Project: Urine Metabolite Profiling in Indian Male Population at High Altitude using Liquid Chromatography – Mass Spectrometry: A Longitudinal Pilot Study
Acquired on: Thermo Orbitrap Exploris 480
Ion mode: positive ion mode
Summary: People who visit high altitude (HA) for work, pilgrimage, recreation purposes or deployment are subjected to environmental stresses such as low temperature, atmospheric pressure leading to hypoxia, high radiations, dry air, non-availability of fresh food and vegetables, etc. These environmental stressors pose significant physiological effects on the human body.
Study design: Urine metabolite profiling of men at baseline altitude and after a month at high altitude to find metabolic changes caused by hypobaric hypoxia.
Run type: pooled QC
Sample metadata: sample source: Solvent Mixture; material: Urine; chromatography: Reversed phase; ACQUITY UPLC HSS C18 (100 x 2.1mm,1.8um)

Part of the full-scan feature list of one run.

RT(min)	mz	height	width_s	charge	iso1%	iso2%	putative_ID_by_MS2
0.82	129.0659	3.0e7	5	-	-	-
0.82	160.0969	2.2e7	8	1	7	-	C7H14NO3+
0.83	114.0661	4.2e9	6	1	0	-
0.83	227.1251	5.6e8	4	1	9	5	C8H15N6O2+
0.83	115.0694	1.9e8	3	1	2	-
0.83	203.1502	1.7e8	4	1	8	-	C8H19N4O2+
0.83	132.0767	1.0e8	6	1	6	2	C4H10N3O2+
0.83	141.0658	2.2e7	3	1	17	-
0.87	138.0549	3.8e8	6	1	11	-	C7H8NO2+
0.87	229.1183	2.7e8	4	1	10	-
0.87	176.1030	1.4e8	5	-	-	-
0.87	219.1704	5.6e7	4	-	-	-
0.87	131.1179	3.6e7	4	1	8	-
0.88	144.1019	8.7e8	6	1	8	-	C7H14NO2+
0.88	259.0925	9.5e7	4	1	13	2	C10H15N2O6+
0.88	120.0655	5.8e7	4	-	-	-
0.88	287.1966	3.8e7	4	1	17	-
0.90	173.0921	2.6e7	5	-	-	-
0.92	229.1183	1.3e8	4	-	-	-
0.92	212.1031	7.9e7	6	1	10	-	C9H14N3O3+
0.93	181.0529	2.6e7	3	1	9	7
0.95	143.1179	2.0e8	5	1	7	-	C7H15N2O+
0.95	286.2126	3.2e7	5	1	17	-
0.95	154.0975	2.9e7	4	1	7	-
0.95	277.0932	2.5e7	5	1	11	-
0.95	211.0690	2.4e7	4	1	11	-
0.95	203.0349	2.3e7	5	1	7	-
0.96	217.1547	7.6e7	5	1	12	-
0.96	193.0972	7.6e7	5	1	10	-
0.96	156.0768	2.9e7	4	-	-	-
0.98	269.1245	2.1e8	7	1	11	1	N-Acetyl-L-carnosine, C11H16N4O4 [M+H]+
0.98	215.0163	1.3e8	3	1	9	2
0.98	160.1332	7.9e7	6	1	8	-	C8H18NO2+
0.98	231.0976	2.3e7	7	1	9	-
1.00	114.0661	8.1e8	11	-	-	-
1.00	146.0924	2.5e8	7	1	5	4	4-guanidinobutanoic acid, C5H11N3O2 [M+H]+
1.00	217.1296	2.2e8	6	1	9	7
1.00	204.1230	1.2e8	4	-	-	-
1.00	267.0588	1.0e8	6	1	10	1
1.00	189.1234	5.8e7	8	1	9	-
1.00	230.9902	2.4e7	5	1	7	12
1.00	188.1030	2.4e7	6	-	-	-
1.01	203.1390	4.9e8	4	1	9	-	C9H19N2O3+
1.01	169.1336	2.6e7	5	1	13	-
1.01	173.0921	2.2e7	5	-	-	-
1.03	157.0972	3.6e7	4	1	6	-
1.03	154.0611	2.3e7	4	-	-	-
1.03	181.0720	2.3e7	7	1	11	-
1.04	204.1230	5.4e8	3	1	9	1	Acetylcarnitine, C9H18NO4 [M]+
1.04	139.0502	1.6e8	4	1	7	-	Urocanic acid, C6H6N2O2 [M+H]+
1.04	230.1248	3.3e7	4	-	-	-
1.04	258.1085	2.5e7	4	1	11	-
1.04	172.0969	2.4e7	4	-	-	-
1.04	286.1398	2.3e7	4	1	8	-
1.04	351.1585	2.2e7	6	1	16	-
1.06	158.1175	6.2e8	5	1	9	-	C8H16NO2+
1.06	282.1196	3.8e8	4	1	11	-	C11H16N5O4+
1.06	188.1030	1.4e8	5	1	7	4	C7H14N3O3+
1.06	103.1310	4.4e7	4	-	-	-
1.08	169.0356	2.8e7	4	-	-	-
1.09	166.0723	5.3e8	5	1	6	-
1.09	142.0862	7.6e7	5	1	9	-
1.09	150.0583	3.2e7	7	-	-	-
1.11	190.1186	1.9e8	6	1	7	-
1.11	346.1246	5.1e7	5	1	16	-
1.13	114.0662	4.8e8	4	-	-	-
1.13	137.0458	1.4e8	5	1	7	-
1.14	215.1027	4.1e7	7	1	10	-
1.16	150.0584	2.6e7	6	1	6	6
1.17	229.1546	1.0e9	11	1	12	-	C11H21N2O3+
1.17	160.1332	2.7e8	5	1	8	-	C8H18NO2+
1.17	259.1037	5.8e7	4	1	10	-	Acadesine, C9H14N4O5 [M+H]+
1.19	322.0769	9.7e7	5	1	12	-	C11H16NO10+
1.19	215.0163	5.4e7	6	1	6	-
1.19	344.0589	3.7e7	5	1	12	-	C11H15NNaO10+
1.21	114.0550	3.4e7	8	1	6	-
1.21	248.1493	2.2e7	6	1	13	-
1.22	139.0502	2.5e7	5	1	7	-
1.24	376.1287	6.1e7	5	1	12	6
1.24	240.1092	4.5e7	5	1	9	-	C9H14N5O3+
1.24	158.0924	4.0e7	6	1	7	-
1.24	118.0863	2.3e7	7	1	7	-
1.26	241.1547	1.8e8	8	1	13	1	C12H21N2O3+
1.26	230.1863	1.2e8	3	1	11	-
1.26	262.1285	9.7e7	8	1	11	-	CAR 4:1;O2, C11H19NO6 [M+H]+
1.26	175.1077	6.5e7	6	1	7	67	C7H15N2O3+
1.26	231.1452	6.4e7	3	1	10	-
1.26	116.0706	4.6e7	7	1	6	-
1.27	202.1187	6.6e7	6	-	-	-	C8H16N3O3+
1.27	235.1190	4.7e7	5	1	11	-	C11H15N4O2+
1.27	116.0706	4.1e7	4	1	7	-
1.29	385.1291	2.9e7	4	1	12	10
1.29	214.1187	2.5e7	3	1	11	-
1.30	166.0724	5.8e7	5	1	7	-
1.30	238.0936	3.0e7	4	1	8	-
1.32	202.1187	6.5e7	4	1	8	-	C8H16N3O3+
1.32	119.0161	3.3e7	4	1	5	4
1.34	160.1080	8.3e8	5	1	6	-	C6H14N3O2+
1.34	204.1343	2.8e7	3	1	16	-	C8H18N3O3+
1.35	208.0638	3.4e8	9	1	8	5	C7H14NO4S+
1.35	191.0373	6.3e7	7	1	8	4	C7H11O4S+
1.35	100.0757	3.0e7	5	1	9	-
1.35	190.0533	2.2e7	8	1	6	5
1.37	215.1390	7.3e7	15	1	11	-	C10H19N2O3+
1.38	248.0588	3.5e7	5	1	12	5
1.38	158.0812	2.7e7	4	-	-	-
1.38	170.0921	2.5e7	4	-	-	-	C7H12N3O2+
1.40	300.1555	3.9e7	5	1	14	-
1.40	119.0161	2.6e7	5	-	-	-
1.42	182.0811	2.7e8	6	1	10	1	Tyrosine, C9H11NO3 [M+H]+
1.42	165.0546	7.9e7	6	1	9	-
1.42	191.0373	4.2e7	6	-	-	-	C7H11O4S+
1.42	136.0757	3.6e7	6	1	8	-	C8H10NO+
1.43	112.0505	2.9e7	5	1	4	-
1.45	170.0924	6.3e8	6	1	7	1	C7H12N3O2+
1.47	121.0648	3.5e7	5	1	9	-
1.50	268.1040	1.2e8	5	1	10	-	C10H13N5O4 [M+H]+
1.51	114.0661	3.5e8	8	1	0	-
1.51	174.1237	3.4e8	6	1	8	-	C7H16N3O2+
1.55	261.0983	2.4e7	6	1	12	-
1.55	110.0600	2.2e7	4	1	6	-
1.56	227.1755	5.9e7	7	1	13	-
1.59	132.1019	1.4e8	9	1	7	1	C6H14NO2+
1.59	245.1609	3.5e7	6	1	11	-	C10H21N4O3+
1.59	365.1743	3.4e7	8	1	16	4	C15H29N2O6S+
1.63	114.0661	3.0e8	4	-	-	-
1.63	182.0812	4.0e7	5	1	10	-
1.64	262.0380	9.4e7	9	1	9	5	C9H12NO6S+
1.64	523.0689	3.9e7	7	1	18	8	C18H23N2O12S2+
1.64	234.0431	2.8e7	3	1	10	6	C8H12NO5S+
1.64	271.0926	2.7e7	5	1	14	-
1.71	174.1236	5.0e8	5	1	0	2	C7H16N3O2+
1.71	175.1270	3.7e7	6	1	3	2
1.74	146.0812	1.1e8	6	1	7	1
1.74	347.1562	2.5e7	13	1	17	-	C13H23N4O7+
1.77	147.0474	2.7e8	8	1	7	5	C6H11O2S+
1.77	164.0740	2.2e8	9	1	7	5	C6H14NO2S+
1.77	218.1387	4.7e7	4	1	11	-
1.79	114.0661	3.2e8	9	-	-	-
1.79	217.1183	2.6e8	3	1	15	1	2,5-Bis(acetylamino)pentanoic acid, C9H16N2O4 [M+H]+
1.79	154.0499	4.0e7	3	1	14	-
1.79	199.1078	3.7e7	4	1	15	-	C9H15N2O3+
1.81	380.1852	8.6e7	6	1	14	5	C15H30N3O6S+
1.82	217.1183	3.9e8	5	1	10	1	2,5-Bis(acetylamino)pentanoic acid, C9H16N2O4 [M+H]+
1.82	154.0499	7.2e7	5	1	8	-
1.82	221.0921	5.7e7	3	-	-	-	C11H13N2O3+
1.82	203.0815	3.7e7	3	-	-	-	C11H11N2O2+
1.82	239.1003	3.1e7	7	1	9	-
1.82	175.1077	2.5e7	6	1	7	-
1.82	112.0757	2.4e7	7	1	8	-
1.84	114.0662	3.1e8	5	-	-	-
1.84	437.2034	3.7e7	5	1	22	-
1.85	130.0499	5.5e7	4	1	7	2
1.87	153.0658	4.9e8	7	1	8	-	C7H9N2O2+
1.87	276.1442	2.1e8	8	1	12	1
1.87	221.0921	1.4e8	5	1	13	1	C11H13N2O3+
1.87	203.0816	8.4e7	5	1	12	1	C11H11N2O2+
1.87	330.0599	3.2e7	5	1	10	-
1.89	220.0639	6.6e7	7	1	9	5	C8H14NO4S+
1.90	184.0604	5.0e7	3	1	15	-
1.90	162.0219	2.2e7	4	-	-	-
1.92	260.1493	5.5e7	7	1	12	-	CAR 5:1;O, C12H21NO5 [M+H]+
1.93	300.0571	4.2e7	9	1	9	8
1.93	166.0499	2.5e7	6	1	9	-
1.95	229.1545	1.3e9	9	1	12	1	C11H21N2O3+
1.95	257.1133	7.2e7	6	1	10	-
1.95	222.0795	6.0e7	7	1	8	4	C8H16NO4S+
1.95	457.3024	3.0e7	5	1	21	-
1.95	121.0720	2.3e7	59	-	-	-
1.95	162.0220	2.3e7	6	1	5	5
1.97	447.1071	4.8e7	8	1	18	5	C17H23N2O10S+
1.98	114.0661	2.9e8	14	1	4	-
2.00	189.1234	7.6e7	4	1	9	-	C8H17N2O3+
2.02	172.0969	4.4e7	7	1	9	-	C8H14NO3+
2.03	114.0661	2.9e8	6	1	4	-
2.03	232.1292	4.4e7	8	1	10	-
2.05	222.0795	4.1e7	4	-	-	-	C8H16NO4S+
2.06	290.1348	2.5e7	11	1	12	-	C11H20N3O6+
2.06	200.0918	2.3e7	7	1	11	-
2.11	262.1649	1.4e8	10	1	12	1	CAR 5:0;O, C12H23NO5 [M+H]+
2.11	182.0673	7.5e7	5	1	6	-	C6H8N5O2+
2.11	174.1489	4.3e7	8	1	9	-	C9H20NO2+
2.13	114.0661	2.8e8	5	-	-	-
2.15	130.0499	6.2e7	3	-	-	-
2.16	114.0662	2.7e8	4	-	-	-
2.18	271.0925	2.1e8	6	1	12	1	C11H15N2O6+
2.21	130.0498	3.9e8	6	1	5	1
2.21	220.0638	3.4e8	7	1	8	4	C8H14NO4S+
2.21	242.0458	6.3e7	6	1	8	4	C8H13NNaO4S+
2.23	241.1547	4.7e7	6	-	-	-
2.24	217.1183	6.2e7	5	1	10	-
2.29	152.0706	2.8e8	5	-	-	-	C8H10NO2+
2.31	183.1128	3.2e7	3	1	22	-	C9H15N2O2+
2.32	388.1349	1.0e9	10	1	16	2	C15H22N3O9+
2.32	441.1618	4.7e7	10	1	18	-
2.32	350.0848	4.0e7	13	-	-	-
2.34	328.1026	2.7e8	10	1	15	2	Acetaminophen glucuronide, C14H17NO8 [M+H]+
2.34	345.1293	1.2e8	10	1	14	2	C14H17NO8 [M+NH4]+
2.34	655.1978	8.6e7	8	1	32	7	C28H35N2O16+
2.34	183.1128	6.2e7	5	1	11	-	C9H15N2O2+
2.34	153.0739	3.1e7	4	1	4	-
2.37	153.0740	2.9e7	8	1	4	-
2.39	230.1387	4.8e7	4	1	14	-	CAR 4:1, C11H19NO4 [M+H]+
2.42	230.1387	6.5e7	7	1	11	-	CAR 4:1, C11H19NO4 [M+H]+
2.44	114.0661	2.5e8	5	-	-	-
2.45	568.1886	3.2e7	6	1	25	5
2.47	241.0932	8.7e7	6	1	10	1	C9H13N4O4+
2.47	242.0773	2.9e7	4	1	11	-
2.52	254.1612	1.2e8	6	1	12	-
2.58	153.0408	2.4e7	6	1	5	-
2.60	114.0661	2.4e8	8	-	-	-
2.60	247.1289	9.7e7	12	1	10	1
2.60	288.1442	9.7e7	14	1	14	1	C13H22NO6+
2.60	222.0795	6.5e7	8	1	9	5	C8H16NO4S+
2.60	130.0499	4.9e7	6	1	6	-
2.60	209.0921	2.5e7	5	1	11	-	Kynurenine, C10H12N2O3 [M+H]+
2.66	100.0757	5.2e7	5	1	11	-
2.68	120.0808	3.9e7	3	-	-	-
2.71	297.1082	2.2e7	12	1	14	-
2.76	120.0808	1.2e8	7	1	9	-
2.78	166.0862	3.6e8	11	1	10	-	C9H12NO2+
2.78	158.0271	2.3e7	5	1	7	6
2.79	120.0808	1.3e8	10	1	8	-
2.84	250.0936	2.2e7	8	1	12	-
2.86	298.1146	1.1e8	7	1	12	1
2.87	166.0724	8.0e7	8	1	6	-
2.87	248.0224	2.8e7	6	1	8	4	C8H10NO6S+
2.89	367.1500	1.6e8	15	1	18	-
2.89	167.0564	4.3e7	6	1	7	-
2.91	114.0661	2.3e8	8	1	0	-
3.07	114.0662	2.3e8	7	-	-	-
3.07	170.0449	5.3e7	9	1	8	1	C7H7NO4 [M+H]+
3.10	211.0714	6.5e7	6	1	9	1	C9H11N2O4+
3.10	120.0444	2.2e7	4	-	-	-
3.16	114.0662	2.2e8	14	-	-	-
3.16	195.0765	6.7e7	6	1	0	1	C9H10N2O3 [M+H]+
3.20	120.0444	4.1e7	6	1	8	-
3.25	303.0711	5.1e7	11	1	13	2
3.26	151.0614	1.9e8	5	1	7	-	C6H7N4O+
3.26	283.1038	5.7e7	8	1	11	-	C11H15N4O5+
3.34	271.0747	3.1e8	8	1	12	4	C11H15N2O4S+
3.34	114.0662	2.3e8	5	-	-	-
3.38	158.0812	4.1e7	8	1	6	-	C7H12NO3+
3.42	154.0499	4.9e7	11	1	8	-	C7H8NO3+
3.44	100.0757	4.0e7	7	1	8	-
3.46	160.0969	2.7e7	9	1	8	-	C7H14NO3+
3.52	114.0662	1.8e8	5	-	-	-
3.52	232.0275	1.4e8	14	1	8	4	C8H9NO5S [M+H]+
3.52	152.0707	9.9e7	11	1	0	-	C8H10NO2+
3.54	298.1147	4.3e7	6	1	11	-
3.54	166.0724	3.2e7	6	1	7	-
3.59	114.0662	2.0e8	6	-	-	-
3.63	154.0612	6.0e7	6	1	6	-	C6H8N3O2+
3.63	286.1035	4.6e7	6	1	11	-
3.70	227.1027	1.2e8	7	1	11	1	C10H15N2O4+
3.72	413.1239	1.0e8	4	1	15	4	C15H21N6O6S+
3.72	251.0776	2.4e7	5	1	12	-	C10H11N4O4+
3.73	255.0977	7.2e7	6	1	12	-	C11H15N2O5+
3.78	220.1180	1.8e8	5	1	10	1	pantothenic acid, C9H17NO5 [M+H]+
3.78	234.0973	3.1e7	5	1	9	-	C9H16NO6+
3.80	208.1333	1.5e8	5	1	12	-	Phenylalanine betaine, C12H17NO2 [M+H]+
3.81	281.1132	2.4e8	6	1	14	1	C13H17N2O5+
3.81	326.1460	1.1e8	4	1	13	1
3.83	152.0706	2.3e8	6	1	9	-	C8H10NO2+
3.84	290.1598	2.5e8	5	1	15	1	CAR 6:1;O2, C13H23NO6 [M+H]+
3.84	114.0662	2.0e8	7	1	5	-
3.89	232.1542	1.0e9	6	1	12	1	CAR 4:0, C11H21NO4 [M+H]+
3.89	121.0283	7.1e7	4	1	15	-
3.93	121.0284	1.5e8	5	1	7	-
3.93	196.0605	1.1e8	6	1	9	1	C9H10NO4+
3.97	418.1458	1.4e8	5	1	17	3	C16H24N3O10+
3.97	182.0812	1.1e8	5	1	11	-	C9H12NO3+
3.97	375.1401	4.2e7	5	1	15	2	C15H23N2O9+
3.99	269.1497	7.8e7	5	1	12	-	C13H21N2O4+
4.02	290.1599	2.2e8	5	1	14	1	CAR 6:1;O2, C13H23NO6 [M+H]+
4.02	392.1555	3.2e7	4	1	18	-	C16H26NO10+
4.02	181.0721	2.5e7	4	1	6	-
4.04	114.0662	2.1e8	7	-	-	-
4.04	435.1614	3.6e7	5	1	18	9	C17H27N2O11+
4.05	274.1651	4.3e7	7	1	14	-	CAR 6:1;O, C13H23NO5 [M+H]+
4.05	232.1545	2.6e7	6	-	-	-	C11H22NO4+
4.05	297.1446	2.6e7	5	1	13	-	C14H21N2O5+
4.07	247.1289	1.2e8	7	1	11	1	C10H19N2O5+
4.07	180.0878	4.6e7	4	-	-	-
4.09	533.2391	2.4e7	4	1	19	-
4.10	312.1302	5.9e8	4	1	13	1
4.10	180.0880	2.4e8	3	1	7	-
4.10	623.2532	3.4e7	4	-	-	-
4.10	178.0897	3.3e7	3	1	11	-	C7H16NO2S+
4.12	114.0662	2.0e8	4	1	4	-
4.12	305.0868	7.7e7	7	1	13	-	C12H17O9+
4.12	161.0631	3.8e7	4	1	7	4	C7H13O2S+
4.12	129.0547	3.4e7	5	1	6	-
4.14	376.1240	9.0e7	4	1	16	2	C15H22NO10+
4.14	419.1300	5.1e7	5	1	17	3
4.15	274.1188	5.8e7	4	1	14	-	C14H15N3O3 [M+H]+
4.15	318.1912	4.7e7	5	1	17	-	CAR 8:1;O2, C15H27NO6 [M+H]+
4.17	384.1151	2.5e8	4	1	15	2	S-N6-succinyladenosine, C14H17N5O8 [M+H]+
4.17	302.1599	1.5e8	5	1	14	2	CAR 7:2;O2, C14H23NO6 [M+H]+
4.17	252.0728	4.7e7	4	1	9	-	C9H10N5O4+
4.22	185.1283	1.2e9	5	1	0	-	C9H17N2O2+
4.22	114.0662	2.0e8	18	-	-	-
4.22	186.1318	1.2e8	5	1	3	-
4.22	126.0914	6.2e7	5	1	7	-	C7H12NO+
4.22	125.1073	4.5e7	4	1	7	-
4.22	207.1105	4.3e7	6	1	8	-
4.23	262.0381	2.6e7	5	1	12	4	C9H12NO6S+
4.23	182.0812	2.4e7	4	1	10	-	C9H12NO3+
4.27	196.0605	4.7e7	5	1	8	-	C9H10NO4+
4.28	281.1133	3.1e7	5	1	13	-	C13H17N2O5+
4.28	280.0851	2.5e7	5	1	10	-
4.31	237.1234	1.1e8	4	1	12	-	C12H17N2O3+
4.31	255.1340	6.8e7	4	1	13	-	C12H19N2O4+
4.31	175.1230	6.5e7	4	1	12	-	C11H15N2+
4.31	334.1862	2.5e7	4	1	17	-	C15H28NO7+
4.33	302.1963	7.5e7	5	1	15	-	CAR 8:1;O, C15H27NO5 [M+H]+
4.33	279.1340	6.9e7	6	1	14	-
4.33	197.0670	2.3e7	4	-	-	-
4.36	304.1756	2.3e7	5	1	14	-
4.38	248.0952	2.1e8	5	1	11	4	C10H18NO4S+
4.38	304.1504	8.8e7	6	1	14	1	C12H22N3O6+
4.38	231.0687	3.2e7	5	-	-	-	C10H15O4S+
4.40	295.1654	4.7e7	5	1	14	-	C15H23N2O4+
4.41	256.1293	1.0e8	5	1	11	1	C11H18N3O4+
4.41	330.0821	2.4e7	5	1	14	-	C13H16NO9+
4.43	302.1963	1.5e8	5	1	17	-	CAR 8:1;O, C15H27NO5 [M+H]+
4.43	276.1806	9.8e7	6	1	14	1	CAR 6:0;O, C13H25NO5 [M+H]+
4.43	247.1289	9.1e7	6	1	11	1	C10H19N2O5+
4.44	284.0621	2.0e8	6	1	9	8	C9H18NO5S2+
4.44	298.0969	1.0e8	4	1	11	5	5'-methylthioadenosine, C11H15N5O3S [M+H]+
4.44	326.0872	2.3e7	5	1	13	-
4.44	242.0517	2.2e7	6	1	7	8
4.48	181.0608	3.4e8	4	1	9	1
4.48	285.1445	2.0e8	6	1	13	1	C13H21N2O5+
4.48	135.0553	3.0e7	5	1	10	-
4.49	287.1603	3.0e7	5	1	15	-	C13H23N2O5+
4.51	114.0662	1.6e8	8	-	-	-	C4H8N3O+
4.51	231.1339	4.1e7	3	1	15	-
4.51	875.3614	2.7e7	4	1	40	13
4.54	188.0705	9.2e8	6	1	12	-
4.54	261.1446	1.2e8	5	1	12	-	gamma-Glutamylleucine, C11H20N2O5 [M+H]+
4.54	671.2016	3.0e7	4	-	-	-
4.56	188.0706	1.0e9	6	1	11	-
4.56	205.0972	5.3e8	4	1	11	-
4.56	530.1771	9.3e7	4	1	26	-
4.56	146.0601	5.4e7	4	1	11	-
4.56	159.0917	2.8e7	3	-	-	-
4.57	114.0662	1.8e8	5	-	-	-	C4H8N3O+
4.57	211.0577	2.9e7	3	1	19	-
4.57	151.0390	2.8e7	4	1	9	-
4.59	505.2295	9.1e7	4	1	27	-	C24H33N4O8+
4.59	426.2126	4.8e7	5	1	21	4
4.59	300.1807	4.7e7	9	1	14	-
4.61	301.1393	8.0e8	4	1	14	1	C13H21N2O6+
4.61	189.0759	1.0e8	4	1	8	-
4.61	283.1290	6.0e7	4	1	13	-	C13H19N2O5+
4.61	601.2716	5.3e7	4	1	32	-
4.61	323.1215	3.9e7	4	1	13	-
4.61	171.0652	2.5e7	5	1	9	-
4.61	326.1599	2.4e7	4	-	-	-
4.61	284.1130	2.3e7	4	1	15	-
4.62	296.1493	1.7e8	4	1	15	-	C15H22NO5+
4.62	129.0546	2.9e7	3	1	6	-
4.65	287.1602	2.5e8	4	1	13	1
4.65	255.1341	6.6e7	5	1	13	-	C12H19N2O4+
4.65	326.0378	2.2e7	4	-	-	-
4.69	281.1133	1.2e8	5	1	14	-
4.70	114.0662	1.7e8	6	-	-	-
4.70	206.0449	8.2e7	4	1	11	-	C10H8NO4+
4.70	250.1109	4.3e7	4	1	10	-	C10H20NO4S+
4.72	261.1447	2.3e7	5	1	12	-
4.74	304.1756	1.8e8	4	1	16	1	CAR 7:1;O2, C14H25NO6 [M+H]+
4.75	302.1963	7.8e7	9	1	16	-	CAR 8:1;O, C15H27NO5 [M+H]+
4.75	344.2070	2.4e7	6	1	18	-	CAR 10:2;O2, C17H29NO6 [M+H]+
4.75	193.0972	2.2e7	5	1	10	-
4.77	314.1599	2.6e8	4	1	17	1	C15H24NO6+
4.78	250.0744	4.1e8	5	1	10	5	C9H16NO5S+
4.78	232.0639	2.0e8	5	1	9	5	C9H14NO4S+
4.78	204.0690	1.1e8	5	1	8	4	C8H14NO3S+
4.78	499.1419	5.8e7	4	1	19	9	C18H31N2O10S2+
4.78	272.0565	4.7e7	5	1	10	-	C9H15NNaO5S+
4.78	168.0478	3.1e7	5	1	9	-
4.78	186.0584	2.9e7	5	1	11	-
4.83	338.1448	4.9e7	5	1	15	3	C13H24NO9+
4.83	330.1662	4.6e7	4	1	14	-	C14H24N3O6+
4.85	338.1350	3.6e7	5	1	15	-
4.85	340.1030	2.2e7	5	1	18	-	C15H18NO8+
4.87	244.1544	4.0e8	5	1	13	-
4.87	281.1134	8.9e7	5	1	13	-
4.87	301.1396	4.3e7	5	1	13	-	C13H21N2O6+
4.88	114.0662	1.6e8	21	-	-	-
4.88	288.1807	4.9e7	7	1	15	-
4.88	344.2070	2.8e7	5	1	17	-	CAR 10:2;O2, C17H29NO6 [M+H]+
4.90	287.1603	2.8e8	4	1	14	1
4.90	413.1418	2.5e8	4	1	15	2	N6-Threonylcarbamoyladenosine, C15H20N6O8 [M+H]+
4.90	281.0995	3.7e7	4	-	-	-
4.91	248.1647	3.1e7	5	1	16	-
4.93	313.0853	9.5e8	4	1	13	4
4.93	316.1755	4.1e8	4	1	17	1	CAR 8:2;O2, C15H25NO6 [M+H]+
4.93	302.1964	1.2e8	4	1	16	-	CAR 8:1;O, C15H27NO5 [M+H]+
